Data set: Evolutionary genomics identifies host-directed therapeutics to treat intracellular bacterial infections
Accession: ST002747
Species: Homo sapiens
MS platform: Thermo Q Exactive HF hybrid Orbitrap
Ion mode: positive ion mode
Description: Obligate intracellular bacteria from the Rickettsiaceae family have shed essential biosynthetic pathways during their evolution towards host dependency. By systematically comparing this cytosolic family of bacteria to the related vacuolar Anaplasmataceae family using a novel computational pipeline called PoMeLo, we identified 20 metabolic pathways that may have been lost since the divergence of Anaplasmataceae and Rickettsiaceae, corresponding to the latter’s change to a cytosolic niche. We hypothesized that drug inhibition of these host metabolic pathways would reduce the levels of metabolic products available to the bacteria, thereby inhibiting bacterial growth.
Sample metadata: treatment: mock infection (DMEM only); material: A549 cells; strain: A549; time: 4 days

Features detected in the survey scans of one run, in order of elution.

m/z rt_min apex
445.3999 3.09 3.9e6
271.2265 3.09 3.5e6
424.2821 3.09 3.4e6
439.3393 3.09 2.8e6
287.2214 3.09 2.4e6
227.2117 3.09 1.9e6
362.3027 3.09 1.8e6
686.5410 3.09 1.4e6
270.2425 3.09 1.2e6
221.1751 3.09 9.7e5
368.3155 3.09 9.1e5
266.1725 3.09 2.3e6
438.3789 3.09 9.4e5
642.5152 3.10 1.6e6
598.4890 3.12 2.0e6
667.4789 3.13 1.0e6
554.4625 3.14 2.1e6
645.4658 3.14 1.2e6
552.4023 3.15 4.8e6
578.4181 3.15 4.5e6
678.4706 3.15 2.3e6
510.4364 3.15 2.3e6
623.4526 3.15 1.5e6
490.4019 3.15 1.3e6
511.2828 3.15 1.1e6
601.4396 3.16 1.6e6
369.3514 3.17 6.6e6
655.5444 3.17 1.0e6
579.4237 3.17 2.0e6
466.4104 3.17 1.6e6
552.3096 3.18 1.8e6
557.4135 3.18 1.6e6
422.3840 3.19 8.9e5
535.4005 3.19 1.4e6
604.4340 3.20 1.5e6
513.3875 3.21 1.1e6
340.3937 3.22 1.8e6
491.3741 3.22 9.1e5
284.2947 3.22 1.3e6
536.3722 3.28 1.2e6
604.4340 3.29 1.0e6
536.4078 3.31 5.8e6
576.4178 3.34 1.6e6
590.4334 3.34 1.1e6
489.3130 3.34 1.0e6
547.3660 3.34 9.0e5
720.5537 3.35 4.8e6
538.4233 3.35 4.0e6
742.5355 3.35 1.0e6
770.5694 3.35 9.0e5
748.5487 3.35 5.6e6
628.1948 3.38 9.0e5
516.3427 3.39 2.8e6
538.3245 3.39 1.5e6
356.3521 3.40 2.7e6
436.3400 3.40 1.5e6
472.4111 3.40 1.3e6
256.2270 3.40 1.1e6
501.4626 3.40 8.9e5
515.4783 3.40 8.8e5
367.3359 3.41 3.0e6
401.3413 3.46 1.2e6
782.5691 3.47 1.1e6
472.4107 3.49 9.5e5
659.4810 3.49 8.9e5
637.4677 3.50 1.3e6
256.2267 3.50 1.1e6
501.4620 3.50 1.1e6
515.4779 3.50 9.8e5
784.5838 3.50 2.9e6
732.5534 3.50 2.6e6
756.5507 3.51 1.2e6
778.5230 3.51 8.8e5
464.3733 3.52 1.1e7
429.2399 3.52 1.0e7
422.3261 3.52 5.1e6
454.2925 3.52 4.4e6
450.3572 3.52 4.2e6
441.3546 3.52 3.4e6
279.1588 3.52 2.7e6
798.5885 3.52 2.4e6
449.3370 3.52 2.3e6
435.3215 3.52 1.7e6
615.4547 3.52 1.5e6
261.1483 3.52 1.0e6
819.5173 3.52 9.3e5
593.4420 3.53 2.0e6
301.7921 3.53 1.9e6
409.4513 3.53 1.4e6
722.5333 3.53 8.7e5
419.3726 3.53 8.4e5
571.4292 3.54 1.5e6
371.3155 3.55 1.6e6
549.4160 3.55 1.1e6
393.2981 3.55 1.0e6
740.5224 3.55 1.0e6
527.4030 3.58 8.8e5
748.5483 3.61 3.8e6
632.4650 3.62 2.2e6
580.4337 3.63 1.5e6
758.5688 3.63 9.0e5
368.4249 3.65 8.1e6
606.4493 3.66 6.6e6
748.5849 3.66 2.5e6
510.4518 3.66 1.1e6
810.5983 3.66 8.2e5
784.5125 3.69 1.2e6
538.3867 3.69 1.6e6
760.5845 3.72 2.8e6
647.5119 3.72 8.7e6
632.4646 3.72 8.7e6
889.4983 3.72 6.2e6
385.2733 3.72 6.2e6
564.4022 3.72 3.8e6
867.5167 3.72 2.6e6
683.3131 3.72 1.6e6
911.4805 3.72 1.3e6
968.6368 3.72 1.0e6
954.6217 3.72 1.0e6
774.5638 3.73 3.2e6
784.5843 3.73 2.0e6
772.5481 3.73 1.3e6
722.5329 3.74 2.1e6
811.5309 3.76 3.8e6
815.4829 3.76 1.9e6
734.5688 3.77 2.5e6
786.5998 3.77 2.0e6
702.2130 3.77 8.2e5
736.5842 3.78 3.1e6
360.3232 3.79 7.8e6
697.6576 3.79 1.6e6
905.5740 3.79 8.6e5
536.4437 3.80 1.9e6
419.3153 3.80 1.7e6
311.2576 3.80 1.3e6
758.5683 3.80 1.2e6
236.1676 3.80 8.9e5
321.3149 3.80 8.3e5
810.5276 3.80 7.8e6
760.5847 3.80 7.2e6
812.5349 3.80 1.2e6
793.5012 3.80 1.2e6
564.4386 3.81 2.2e6
695.5096 3.81 1.5e6
650.4754 3.82 4.9e6
762.5639 3.82 1.1e6
782.5672 3.82 1.0e6
441.2973 3.82 8.3e5
748.5486 3.83 4.7e6
784.5827 3.85 2.3e6
736.5127 3.85 1.5e6
886.5588 3.85 1.4e6
722.5331 3.85 9.9e5
776.5792 3.86 7.2e6
566.4542 3.87 1.0e7
860.5432 3.87 2.5e6
862.5568 3.87 1.4e6
836.5432 3.88 9.5e6
841.4985 3.88 2.3e6
337.2733 3.88 1.2e6
819.5168 3.88 1.3e6
436.4146 3.89 2.0e6
592.4699 3.89 1.2e6
806.5538 3.90 2.2e6
620.4650 3.91 8.4e5
698.4731 3.91 1.2e6
522.3918 3.92 2.4e6
384.3833 3.93 3.4e6
824.5297 3.96 2.8e6
547.4717 3.96 1.2e6
661.5277 3.97 1.0e7
762.6000 3.97 6.4e6
750.5637 3.97 3.5e6
762.5294 3.97 2.4e6
700.4910 3.97 1.1e6
886.5589 3.98 9.8e6
802.5948 3.98 3.0e6
891.5141 3.98 1.8e6
385.2733 3.98 1.4e6
387.2892 3.98 9.4e5
869.5314 3.98 9.0e5
786.5998 3.99 2.5e6
699.5434 3.99 1.2e6
784.5479 4.00 1.2e6
862.5588 4.01 4.2e6
867.5138 4.01 8.4e5
934.6396 4.02 1.5e6
804.6088 4.02 1.3e6
874.5447 4.02 1.2e6
706.4651 4.02 9.3e5
547.5194 4.02 1.0e6
523.5195 4.02 1.0e6
788.6152 4.03 4.1e6
436.4146 4.03 3.0e6
726.5064 4.03 2.2e6
494.4677 4.03 1.3e6
774.2806 4.03 1.0e6
537.5350 4.03 1.0e6
722.5100 4.04 1.1e6
798.5618 4.05 5.6e6
